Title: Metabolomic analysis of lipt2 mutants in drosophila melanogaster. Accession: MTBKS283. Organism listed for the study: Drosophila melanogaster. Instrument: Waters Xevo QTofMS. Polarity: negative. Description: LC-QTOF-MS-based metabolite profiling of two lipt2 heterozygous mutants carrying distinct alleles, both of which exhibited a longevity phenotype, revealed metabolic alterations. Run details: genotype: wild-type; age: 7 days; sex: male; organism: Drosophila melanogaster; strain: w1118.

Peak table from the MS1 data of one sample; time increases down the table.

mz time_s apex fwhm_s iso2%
115.076 620 8.1e0 8 -
144.975 620 3.0e0 8 -
882.940 621 6.6e0 4 -
113.988 621 2.0e0 8 -
120.038 621 7.1e0 6 -
220.998 623 6.1e0 4 -
91.004 623 5.1e0 11 -
158.991 623 1.2e1 8 -
102.957 623 9.1e0 4 -
188.974 624 1.4e1 12 -
184.104 624 3.0e0 9 -
116.972 625 6.1e0 7 -
104.950 625 3.0e0 7 -
89.024 626 1.0e1 13 -
102.959 628 8.1e0 11 -
240.971 628 7.7e0 7 -
143.021 628 6.3e0 10 -
182.991 628 6.1e0 4 -
148.061 628 4.1e0 4 -
70.949 629 3.0e0 6 -
87.044 630 5.1e0 8 -
101.023 633 1.1e1 10 -
72.942 633 4.1e0 6 -
99.046 633 2.0e0 4 -
157.087 633 7.1e0 7 -
61.011 633 2.0e0 4 -
125.047 635 5.1e0 11 -
158.991 638 1.1e1 8 -
125.047 638 5.1e0 11 -
285.002 638 4.1e0 5 -
60.019 640 1.0e1 20 -
240.972 640 7.1e0 6 -
73.029 640 3.0e0 4 -
155.067 641 8.1e0 9 -
192.964 642 3.0e0 4 -
201.025 643 9.1e0 3 -
105.021 643 4.1e0 4 -
102.960 644 5.1e0 7 -
115.081 644 2.0e0 8 -
102.953 647 6.1e0 7 -
157.090 649 8.1e0 6 -
91.005 651 5.1e0 13 -
144.978 655 4.1e0 6 -
158.997 657 6.8e0 3 -
182.987 657 2.0e0 8 -
99.045 658 2.0e0 5 -
154.091 658 3.4e0 6 -
101.024 660 3.0e0 7 -
163.070 661 8.1e0 5 -
121.032 661 4.1e0 5 -
209.007 661 3.0e0 4 -
96.976 661 3.0e0 6 -
188.970 663 9.1e0 11 -
201.022 664 7.1e0 7 -
60.015 665 8.7e0 5 -
223.026 665 7.1e0 3 -
70.949 668 2.0e0 6 -
128.959 668 1.5e1 13 -
87.048 668 4.1e0 8 -
155.063 669 9.1e0 6 -
89.024 669 9.1e0 13 -
157.996 670 7.5e0 3 -
87.042 670 4.1e0 6 -
223.019 670 5.1e0 6 -
132.946 670 3.0e0 6 -
60.015 671 9.1e0 8 -
299.008 672 6.1e0 6 -
187.004 672 3.0e0 5 -
96.968 673 1.1e1 6 -
186.106 674 3.0e0 4 -
403.545 675 7.1e0 5 -
91.001 675 6.1e0 14 -
128.008 676 5.1e0 8 -
158.988 677 8.1e0 11 -
242.957 677 5.1e0 4 -
116.972 678 4.1e0 11 -
87.047 679 3.0e0 7 -
61.020 680 3.0e0 8 -
218.009 682 7.1e0 8 -
187.005 682 3.0e0 8 -
168.988 684 1.0e1 3 -
240.966 684 4.1e0 7 -
105.015 685 5.1e0 6 -
128.965 686 1.3e1 5 -
157.994 686 1.0e1 7 -
87.043 686 7.1e0 12 -
91.005 686 5.1e0 6 -
143.976 686 2.0e0 6 -
214.142 687 7.2e0 4 -
128.006 687 6.1e0 8 -
201.026 688 7.1e0 10 -
103.041 689 4.1e0 6 -
89.026 689 9.0e0 7 -
218.006 689 7.1e0 5 -
228.159 690 6.1e0 5 -
116.972 691 7.1e0 8 -
130.944 691 4.3e0 8 -
118.968 691 3.0e0 5 -
102.953 691 8.1e0 8 -
143.938 691 2.0e0 6 -
73.030 691 2.0e0 4 -
411.288 692 3.0e0 4 -
114.056 692 3.0e0 6 -
299.005 693 6.1e0 6 -
188.977 693 5.1e0 5 -
91.003 693 6.1e0 6 -
60.017 695 1.0e1 11 -
281.077 696 1.1e1 4 -
96.047 696 3.0e0 6 -
105.017 696 5.1e0 4 -
125.040 698 6.1e0 15 -
154.998 698 4.1e0 7 -
96.961 700 5.1e0 7 -
128.959 700 1.2e1 4 -
168.993 701 1.1e1 4 -
383.301 702 4.1e0 6 -
144.973 702 4.1e0 6 -
105.021 703 4.7e0 8 -
72.942 703 2.0e0 3 -
116.971 705 6.1e0 5 -
129.004 705 4.1e0 4 -
60.018 706 9.1e0 6 -
102.954 706 4.1e0 4 -
96.968 707 5.1e0 6 -
226.153 707 2.0e0 8 -
120.035 708 3.0e0 6 -
87.045 709 4.4e0 5 -
224.118 710 4.1e0 7 -
226.153 710 2.0e0 8 -
115.073 711 2.0e0 13 -
183.092 712 7.1e0 4 -
102.956 712 6.1e0 8 -
289.188 712 6.1e0 3 -
121.028 712 5.1e0 6 -
148.060 712 4.1e0 8 -
202.985 713 1.5e1 4 -
89.025 713 1.2e1 34 -
128.959 714 1.5e1 6 -
60.016 714 1.1e1 8 -
223.023 714 9.1e0 4 -
188.975 714 6.0e0 8 -
213.132 714 3.0e0 6 -
59.784 714 3.0e0 6 -
72.942 714 3.0e0 6 -
172.099 714 2.0e0 8 -
204.121 714 2.0e0 6 -
116.974 714 4.8e0 9 -
104.951 714 3.0e0 5 -
158.992 717 9.1e0 5 -
73.029 717 4.1e0 5 -
209.006 717 6.1e0 4 -
157.995 719 5.5e0 16 -
125.048 719 5.1e0 7 -
99.040 719 2.0e0 6 -
180.970 720 4.1e0 4 -
183.100 720 3.0e0 2 -
129.093 721 8.1e0 8 -
128.002 721 8.2e0 10 -
155.070 721 7.8e0 10 -
104.955 721 3.0e0 7 -
96.046 721 3.0e0 13 -
72.943 721 2.0e0 6 -
128.957 722 1.3e1 8 -
60.018 722 1.1e1 10 -
125.040 722 4.1e0 7 -
244.155 723 8.1e0 4 -
869.511 724 6.1e0 4 -
154.089 724 5.1e0 8 -
92.930 724 3.0e0 6 -
143.027 725 7.3e0 5 -
70.944 725 6.1e0 9 -
158.991 726 6.3e0 5 -
91.005 726 6.1e0 5 -
218.016 727 3.0e0 5 -
116.970 728 8.1e0 4 -
87.047 728 5.1e0 4 -
121.031 728 3.0e0 7 -
91.002 729 6.1e0 6 -
201.028 729 6.1e0 6 -
231.159 730 3.0e0 3 -
121.031 731 3.0e0 7 -
100.932 731 5.1e0 5 -
60.019 732 9.3e0 5 -
61.015 734 3.0e0 4 -
212.983 735 5.1e0 6 -
182.986 739 1.1e1 7 -
155.070 739 8.0e0 6 -
188.963 740 4.1e0 8 -
99.040 741 3.0e0 5 -
158.988 742 1.2e1 3 -
91.006 742 7.1e0 8 -
130.947 742 4.1e0 8 -
223.019 747 1.2e1 10 -
209.007 747 6.1e0 7 -
121.030 747 4.1e0 15 -
155.069 747 7.1e0 6 -
116.974 749 5.3e0 8 -
154.093 749 4.1e0 5 -
59.697 749 2.0e0 4 -
128.957 750 1.4e1 13 -
184.095 750 7.1e0 8 -
242.141 750 6.1e0 3 -
170.084 751 4.1e0 10 -
238.993 751 2.0e0 12 -
102.958 752 9.1e0 5 -
128.961 753 1.2e1 22 -
103.039 753 5.1e0 6 -
60.015 754 1.2e1 10 -
60.291 754 2.0e0 6 -
158.001 755 6.1e0 5 -
102.953 758 7.1e0 11 -
87.045 758 4.1e0 8 -
209.006 759 4.0e0 5 -
132.989 760 3.0e0 5 -
103.041 761 4.1e0 3 -
288.180 763 1.5e1 8 -
194.988 763 3.0e0 4 -
156.100 763 1.5e1 5 -
198.152 763 1.0e1 5 -
96.966 764 4.1e0 8 -
184.098 764 4.1e0 5 -
209.005 765 5.1e0 3 -
70.947 765 4.1e0 13 -
135.052 765 2.0e0 7 -
89.022 766 1.2e1 4 -
105.021 768 4.4e0 10 -
103.041 769 3.0e0 8 -
155.069 770 1.1e1 5 -
87.044 770 6.1e0 8 -
61.018 770 5.1e0 3 -
248.954 770 3.0e0 5 -
182.989 770 1.1e1 11 -
101.024 770 9.1e0 8 -
157.996 770 6.1e0 14 -
91.006 772 6.5e0 7 -
158.994 773 1.2e1 8 -
99.047 773 5.1e0 3 -
128.002 774 1.2e1 10 -
100.937 774 6.1e0 3 -
125.041 777 7.1e0 4 -
226.144 777 9.1e0 6 -
105.021 777 8.1e0 7 -
114.049 777 3.0e0 9 -
87.048 779 4.1e0 4 -
341.111 780 1.4e1 6 -
143.022 780 7.1e0 11 -
116.979 780 5.1e0 6 -
240.156 782 1.1e1 4 -
91.004 782 7.1e0 12 -
202.985 782 7.0e0 4 -
210.078 784 4.1e0 3 -
72.944 786 4.1e0 11 -
87.048 787 6.1e0 6 -
102.954 789 6.5e0 5 -
194.979 789 3.0e0 5 -
155.066 790 9.1e0 3 -
111.084 791 5.1e0 5 -
96.962 791 1.3e1 3 -
158.985 791 7.1e0 6 -
220.103 791 3.0e0 8 -
128.953 792 1.3e1 7 -
224.168 792 1.2e1 4 -
217.006 794 1.4e1 13 -
311.190 794 1.2e1 3 -
129.000 794 3.0e0 5 -
60.016 795 1.0e1 7 -
103.039 795 4.1e0 4 -
141.098 797 1.3e1 8 -
320.904 797 8.1e0 4 -
60.019 797 8.1e0 5 -
191.093 797 4.1e0 8 -
223.017 798 1.0e1 5 -
125.042 798 7.1e0 6 -
143.022 798 6.5e0 6 -
102.955 798 1.0e1 8 -
128.000 799 7.1e0 12 -
60.156 799 2.0e0 8 -
70.947 801 3.0e0 6 -
125.046 803 8.1e0 8 -
100.936 803 5.8e0 5 -
116.967 803 5.1e0 8 -
87.043 804 8.1e0 6 -
217.000 805 1.5e1 6 -
188.970 805 4.1e0 4 -
116.972 807 7.1e0 6 -
157.996 808 6.5e0 6 -
223.013 810 7.1e0 8 -
128.003 810 9.1e0 11 -
178.097 810 3.0e0 4 -
59.764 811 4.1e0 5 -
104.956 812 4.0e0 6 -
179.061 812 3.0e0 4 -
99.048 812 2.0e0 6 -
121.032 814 3.0e0 10 -
116.968 815 5.1e0 4 -
143.024 816 9.6e0 8 -
103.035 816 5.1e0 7 -
89.024 817 1.5e1 30 -
60.017 817 1.2e1 18 -
216.998 817 9.1e0 6 -
111.083 817 3.0e0 6 -
128.960 817 1.5e1 8 -
155.065 819 6.1e0 4 -
104.961 819 2.0e0 6 -
155.070 820 1.0e1 13 -
157.080 821 3.2e0 5 -
105.021 822 4.1e0 6 -
89.025 822 1.4e1 6 -
100.936 822 9.1e0 10 -
129.083 823 6.9e0 6 -
226.145 824 5.1e0 6 -
256.127 824 4.1e0 6 -
154.085 824 5.0e0 5 -
130.944 825 1.1e1 4 -
223.113 825 1.0e1 4 -
70.948 825 5.1e0 6 -
373.169 826 3.0e0 3 -
91.032 826 2.0e0 5 -
87.044 827 7.5e0 11 -
116.971 827 6.1e0 11 -
158.993 829 7.1e0 3 -
209.002 829 7.1e0 9 -
316.189 829 4.1e0 7 -
128.000 829 8.2e0 3 -
169.054 830 4.1e0 7 -
157.996 830 4.1e0 4 -
776.292 831 7.1e0 5 -
113.988 831 7.1e0 8 -
82.950 831 2.0e0 9 -
341.148 834 1.3e1 5 -
244.160 834 8.1e0 8 -
102.956 834 8.1e0 6 -
128.003 835 1.0e1 6 -
87.042 835 7.1e0 6 -
100.040 835 2.0e0 8 -
200.137 836 4.1e0 7 -
72.941 836 3.0e0 10 -
449.275 836 3.0e0 5 -
125.044 836 9.1e0 8 -
447.079 837 7.3e0 7 -
158.988 837 6.3e0 5 -
357.224 837 4.9e0 6 -
241.145 838 1.1e1 8 -
121.035 839 6.1e0 6 -
175.098 839 3.0e0 7 -
223.019 840 1.4e1 5 -
60.020 840 1.1e1 6 -
286.204 840 2.0e0 5 -
309.040 840 3.0e0 6 -
645.077 842 2.0e0 3 -
146.959 843 3.0e0 4 -
330.971 843 3.0e0 6 -
60.017 843 1.5e1 11 -
101.025 844 5.1e0 5 -
96.041 844 3.0e0 5 -
191.090 845 6.1e0 4 -
61.020 845 3.3e0 7 -
257.173 845 7.8e0 6 -
102.954 845 7.1e0 7 -
285.204 845 7.1e0 6 -
92.930 845 3.0e0 7 -
541.336 846 4.1e0 6 -
295.162 847 1.3e1 3 -
193.087 848 6.1e0 4 -
155.069 849 1.5e1 9 -
293.176 849 8.1e0 7 -
375.259 850 1.4e1 6 -
242.186 850 5.1e0 6 -
589.126 850 1.5e1 4 -
445.318 851 9.3e0 4 -
113.985 851 4.1e0 5 -
142.972 852 1.3e1 6 -
59.756 852 3.0e0 4 -
60.018 853 1.4e1 7 -
87.044 853 8.1e0 5 -
91.002 854 1.1e1 5 -
340.233 854 1.0e1 6 -
73.027 854 9.1e0 4 -
105.020 854 7.1e0 17 -
111.026 854 5.1e0 8 -
157.121 857 7.1e0 6 -
61.989 857 7.1e0 8 -
142.972 859 1.4e1 5 -
101.936 860 1.0e1 6 -
120.037 860 5.1e0 6 -
121.026 861 5.1e0 9 -
417.223 861 1.4e1 7 -
114.049 861 5.1e0 7 -
101.932 864 1.4e1 9 -
223.022 864 1.1e1 4 -
70.947 866 9.1e0 7 -
70.944 867 7.1e0 6 -
496.270 868 4.1e0 10 -
143.026 868 1.1e1 6 -
157.125 868 6.1e0 4 -
125.047 871 8.1e0 6 -
72.944 871 8.1e0 7 -
116.927 871 6.9e0 6 -
60.017 873 8.7e0 6 -
142.972 874 8.1e0 12 -
